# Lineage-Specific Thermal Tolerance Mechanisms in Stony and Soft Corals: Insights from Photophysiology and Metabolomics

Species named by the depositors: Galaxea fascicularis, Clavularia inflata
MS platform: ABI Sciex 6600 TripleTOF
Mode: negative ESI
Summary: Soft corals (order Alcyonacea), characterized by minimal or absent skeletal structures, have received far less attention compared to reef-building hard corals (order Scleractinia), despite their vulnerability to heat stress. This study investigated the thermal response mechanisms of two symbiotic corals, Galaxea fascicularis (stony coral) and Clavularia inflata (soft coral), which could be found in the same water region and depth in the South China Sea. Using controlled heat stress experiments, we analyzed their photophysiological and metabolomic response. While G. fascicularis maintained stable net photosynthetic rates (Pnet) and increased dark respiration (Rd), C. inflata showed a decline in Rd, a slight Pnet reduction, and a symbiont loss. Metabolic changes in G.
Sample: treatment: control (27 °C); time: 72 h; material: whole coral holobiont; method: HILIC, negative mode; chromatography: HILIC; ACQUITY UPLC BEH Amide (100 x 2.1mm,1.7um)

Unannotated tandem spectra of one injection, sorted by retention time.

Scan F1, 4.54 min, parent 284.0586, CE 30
big peaks: 59.016 61.986 150.111 172.091 190.104 196.077. mid-size peaks: 58.007 60.023 99.020 149.071 154.022 155.020 160.086 160.096 161.076 189.099 194.098.

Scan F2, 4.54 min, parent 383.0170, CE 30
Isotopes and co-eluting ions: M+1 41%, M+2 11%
big peaks: 159.009 301.026 306.061.

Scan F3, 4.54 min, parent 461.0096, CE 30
big peaks: 303.022 400.996. mid-size peaks: 59.014.

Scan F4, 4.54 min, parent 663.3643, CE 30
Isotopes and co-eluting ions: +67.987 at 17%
big peaks: 619.330.

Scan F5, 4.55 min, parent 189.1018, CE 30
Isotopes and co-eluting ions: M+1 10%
big peaks: 59.014.

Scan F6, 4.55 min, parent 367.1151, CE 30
big peaks: 59.013 147.090 187.108 240.931.

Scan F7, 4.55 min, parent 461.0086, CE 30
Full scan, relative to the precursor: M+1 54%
big peaks: 161.007 217.006 303.024 400.962.

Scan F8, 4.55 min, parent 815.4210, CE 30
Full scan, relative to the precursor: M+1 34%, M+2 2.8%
big peaks: 559.186 815.419. mid-size peaks: 397.136 577.196 653.360. small peaks: 397.116 485.130 539.277 559.231.

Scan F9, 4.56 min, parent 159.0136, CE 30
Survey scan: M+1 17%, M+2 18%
big peaks: 59.015.

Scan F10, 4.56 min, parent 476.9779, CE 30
big peaks: 334.958.

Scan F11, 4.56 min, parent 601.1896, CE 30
big peaks: 113.025 129.016 556.995 601.181. mid-size peaks: 163.059.

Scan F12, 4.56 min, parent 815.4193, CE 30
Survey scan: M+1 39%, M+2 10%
big peaks: 559.185 577.200 815.423. mid-size peaks: 397.130 653.376. small peaks: 577.157 812.891.

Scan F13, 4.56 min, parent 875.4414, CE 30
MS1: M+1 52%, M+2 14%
big peaks: 815.428. mid-size peaks: 559.192. small peaks: 577.186.

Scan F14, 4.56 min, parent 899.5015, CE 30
big peaks: 559.192 839.411 899.494. mid-size peaks: 815.434 839.439.

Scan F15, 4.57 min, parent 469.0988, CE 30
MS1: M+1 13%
big peaks: 99.010 111.006 231.031. mid-size peaks: 112.986 145.022 213.029 451.073. small peaks: 145.007.

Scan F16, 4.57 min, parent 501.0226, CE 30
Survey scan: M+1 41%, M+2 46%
big peaks: 201.022 217.003 359.019. mid-size peaks: 330.938 400.978.

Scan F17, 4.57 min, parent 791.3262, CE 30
big peaks: 791.326. mid-size peaks: 791.286.

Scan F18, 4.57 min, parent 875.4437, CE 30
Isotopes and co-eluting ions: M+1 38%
big peaks: 815.429. mid-size peaks: 559.182.

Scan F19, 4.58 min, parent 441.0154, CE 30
big peaks: 217.004. mid-size peaks: 201.022 323.105 359.009 381.098 396.928. small peaks: 173.013 201.028 352.045.

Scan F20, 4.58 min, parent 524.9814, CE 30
big peaks: 398.991 436.851. mid-size peaks: 217.015 356.986 383.011 480.924. small peaks: 399.032.

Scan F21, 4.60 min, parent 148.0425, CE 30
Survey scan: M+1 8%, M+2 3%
big peaks: 46.998.

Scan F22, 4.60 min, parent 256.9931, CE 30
big peaks: 59.015 131.002. mid-size peaks: 130.951.

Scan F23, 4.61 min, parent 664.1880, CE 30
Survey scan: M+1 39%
big peaks: 61.990.

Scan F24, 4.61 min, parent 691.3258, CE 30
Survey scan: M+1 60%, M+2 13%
big peaks: 647.303 691.331.

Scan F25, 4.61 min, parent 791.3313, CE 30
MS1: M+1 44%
big peaks: 791.328. mid-size peaks: 728.393.

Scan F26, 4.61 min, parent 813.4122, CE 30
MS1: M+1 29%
big peaks: 559.190 813.417. mid-size peaks: 577.190.

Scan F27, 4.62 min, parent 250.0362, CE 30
big peaks: 59.014 80.967 148.045 204.032 235.121.

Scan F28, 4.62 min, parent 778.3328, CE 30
big peaks: 675.309 687.306 705.317 778.328. mid-size peaks: 675.357 748.292 748.329 760.320. small peaks: 385.161 748.350.

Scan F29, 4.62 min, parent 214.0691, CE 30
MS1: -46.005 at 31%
big peaks: 74.006 101.018 112.019 114.042.

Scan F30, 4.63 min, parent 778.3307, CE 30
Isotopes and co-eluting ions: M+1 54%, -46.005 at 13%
big peaks: 675.306 705.305 705.327 778.326 778.341. mid-size peaks: 705.293. small peaks: 149.042 748.326.

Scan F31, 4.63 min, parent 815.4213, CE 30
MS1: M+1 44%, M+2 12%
big peaks: 559.183 815.421. mid-size peaks: 397.128 577.201. small peaks: 577.171 653.352.

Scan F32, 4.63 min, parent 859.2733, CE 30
big peaks: 728.198. mid-size peaks: 728.164 728.223 859.261.

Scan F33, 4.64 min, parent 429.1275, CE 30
big peaks: 59.012 280.990. mid-size peaks: 119.051 343.009.

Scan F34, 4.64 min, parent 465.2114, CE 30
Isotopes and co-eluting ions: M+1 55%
big peaks: 145.096 212.071 260.075. mid-size peaks: 145.087.

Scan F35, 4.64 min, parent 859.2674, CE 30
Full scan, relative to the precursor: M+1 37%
big peaks: 728.207. mid-size peaks: 728.177.

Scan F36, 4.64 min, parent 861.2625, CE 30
big peaks: 730.208. mid-size peaks: 730.161 861.263.

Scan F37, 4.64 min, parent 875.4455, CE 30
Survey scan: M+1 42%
big peaks: 559.185 815.429. mid-size peaks: 559.209.

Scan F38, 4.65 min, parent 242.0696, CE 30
big peaks: 61.988. small peaks: 79.954 154.016.

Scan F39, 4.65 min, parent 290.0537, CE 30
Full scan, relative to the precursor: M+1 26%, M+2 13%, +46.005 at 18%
big peaks: 46.997 61.989 95.974 100.035 230.027. mid-size peaks: 59.014.

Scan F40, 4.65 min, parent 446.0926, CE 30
big peaks: 288.072 446.096.

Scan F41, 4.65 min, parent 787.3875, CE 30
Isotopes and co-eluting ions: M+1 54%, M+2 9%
big peaks: 559.185 787.399. mid-size peaks: 397.133 559.155 577.192 577.206 625.338. small peaks: 415.137 577.171 577.233.

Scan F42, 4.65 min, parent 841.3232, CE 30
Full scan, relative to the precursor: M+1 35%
big peaks: 675.292 705.299 705.357 778.323 778.345 841.325. small peaks: 230.046.

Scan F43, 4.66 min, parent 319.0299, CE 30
big peaks: 59.013 59.019 96.959 158.963 161.012 176.972 217.008 229.011 236.997. mid-size peaks: 173.012 236.979.

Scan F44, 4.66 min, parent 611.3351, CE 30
big peaks: 611.339. mid-size peaks: 206.869. small peaks: 94.982.

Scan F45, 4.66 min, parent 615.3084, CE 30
big peaks: 61.988 552.321.

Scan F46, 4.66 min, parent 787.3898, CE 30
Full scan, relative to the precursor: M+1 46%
big peaks: 559.184 577.193 787.394. small peaks: 397.142 625.361.

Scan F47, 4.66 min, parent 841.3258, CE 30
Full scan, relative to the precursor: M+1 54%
big peaks: 778.319 841.330. mid-size peaks: 675.298 675.345 705.319 748.347 778.352.

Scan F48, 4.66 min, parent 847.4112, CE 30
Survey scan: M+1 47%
big peaks: 787.393. mid-size peaks: 559.184. small peaks: 577.187.

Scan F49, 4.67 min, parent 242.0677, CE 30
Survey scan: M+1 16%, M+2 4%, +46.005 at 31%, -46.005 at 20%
big peaks: 61.988.

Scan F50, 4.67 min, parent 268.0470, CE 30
big peaks: 196.029. mid-size peaks: 61.989 79.957 80.963.

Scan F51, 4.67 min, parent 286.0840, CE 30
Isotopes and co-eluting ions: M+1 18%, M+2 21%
big peaks: 58.032.

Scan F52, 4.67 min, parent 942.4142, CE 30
big peaks: 154.018 942.417.

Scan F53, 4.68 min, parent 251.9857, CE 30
big peaks: 94.979 150.935 219.954.

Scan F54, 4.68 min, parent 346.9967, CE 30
big peaks: 61.988 154.020 248.970 248.981. mid-size peaks: 209.980.

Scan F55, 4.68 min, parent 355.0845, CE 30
big peaks: 72.994 154.017.

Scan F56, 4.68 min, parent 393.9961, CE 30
big peaks: 94.980 154.024 236.005.

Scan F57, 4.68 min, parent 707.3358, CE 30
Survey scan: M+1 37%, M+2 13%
big peaks: 154.015.

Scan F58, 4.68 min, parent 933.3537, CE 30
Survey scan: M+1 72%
big peaks: 124.009 154.016.

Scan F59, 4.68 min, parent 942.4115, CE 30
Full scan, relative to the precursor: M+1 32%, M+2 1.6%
big peaks: 154.016. mid-size peaks: 942.420.

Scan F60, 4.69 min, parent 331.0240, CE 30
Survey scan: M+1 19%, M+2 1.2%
big peaks: 154.017. mid-size peaks: 258.929. small peaks: 80.964 248.977.
